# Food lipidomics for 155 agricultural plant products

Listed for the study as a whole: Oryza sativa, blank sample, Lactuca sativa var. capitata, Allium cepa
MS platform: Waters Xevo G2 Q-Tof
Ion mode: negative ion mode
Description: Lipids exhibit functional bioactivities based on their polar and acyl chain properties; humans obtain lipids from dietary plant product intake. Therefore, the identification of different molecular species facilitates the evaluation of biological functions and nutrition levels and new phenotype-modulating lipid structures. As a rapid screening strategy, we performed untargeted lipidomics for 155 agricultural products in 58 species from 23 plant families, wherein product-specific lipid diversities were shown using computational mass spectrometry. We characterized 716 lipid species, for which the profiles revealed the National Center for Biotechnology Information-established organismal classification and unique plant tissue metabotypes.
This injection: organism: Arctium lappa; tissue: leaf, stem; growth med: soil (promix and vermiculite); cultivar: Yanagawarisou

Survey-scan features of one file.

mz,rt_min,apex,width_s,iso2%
174.956,14.19,2.0e2,3,-
134.865,14.19,6.5e2,14,-
278.738,14.19,2.7e2,1,-
160.844,14.20,3.3e2,1,-
320.717,14.20,4.0e2,1,-
195.809,14.20,2.2e2,1,-
136.049,14.21,2.2e2,1,-
256.958,14.21,2.3e2,3,-
127.052,14.21,1.6e2,2,-
187.862,14.22,3.0e2,1,-
252.993,14.22,2.3e2,3,-
178.974,14.22,2.8e2,3,-
197.807,14.22,1.5e2,1,-
107.022,14.22,1.5e2,2,-
210.949,14.23,4.8e2,2,-
160.841,14.23,3.1e2,2,-
166.909,14.24,2.6e2,1,-
180.921,14.24,6.1e2,2,-
210.910,14.25,1.5e2,2,-
178.977,14.25,2.2e2,2,-
232.763,14.26,3.2e2,2,-
136.863,14.26,3.1e2,3,-
206.969,14.26,1.7e2,2,-
219.847,14.26,2.6e2,4,-
174.957,14.26,1.9e2,3,-
184.918,14.27,2.6e2,2,-
322.713,14.27,2.8e2,2,-
184.949,14.27,1.5e2,3,-
132.868,14.28,5.7e2,3,-
189.859,14.28,2.7e2,1,-
221.845,14.29,1.8e2,2,-
256.956,14.29,3.1e2,2,-
274.737,14.29,2.5e2,2,-
232.766,14.30,2.5e2,2,-
320.720,14.30,2.4e2,2,-
295.048,14.30,1.6e2,2,-
141.869,14.30,1.6e2,1,-
210.949,14.31,3.8e2,3,-
206.974,14.31,2.8e2,1,-
176.847,14.31,4.5e2,3,-
106.041,14.32,2.1e2,6,-
146.936,14.33,2.5e2,2,-
197.808,14.33,1.7e2,2,-
187.860,14.33,2.8e2,5,-
136.861,14.34,2.8e2,3,-
228.974,14.34,4.0e2,1,-
141.866,14.35,1.6e2,2,-
206.975,14.35,4.0e2,2,-
276.738,14.36,1.5e2,4,-
252.999,14.36,2.0e2,3,-
160.844,14.37,2.4e2,6,-
274.749,14.37,2.4e2,2,-
120.057,14.37,1.5e2,4,-
132.869,14.37,4.7e2,4,-
210.949,14.38,6.6e2,5,-
295.046,14.38,2.1e2,2,-
142.884,14.38,1.8e2,2,-
122.036,14.38,1.5e2,3,-
137.008,14.38,3.6e2,1,-
322.713,14.38,2.6e2,2,-
187.862,14.39,3.6e2,2,-
276.743,14.39,1.8e2,2,-
106.038,14.39,1.6e2,2,-
189.857,14.40,2.2e2,2,-
232.764,14.41,1.6e2,3,-
322.717,14.41,1.6e2,4,-
160.839,14.41,2.4e2,2,-
257.821,14.41,2.1e2,2,-
230.978,14.41,1.6e2,2,-
187.865,14.42,2.2e2,1,-
141.867,14.42,1.9e2,2,-
144.883,14.42,1.7e2,6,-
180.838,14.43,4.0e2,4,-
252.998,14.43,3.4e2,2,-
148.052,14.43,1.8e2,2,-
184.946,14.45,1.6e2,2,-
134.867,14.46,5.3e2,4,-
162.839,14.47,3.2e2,5,-
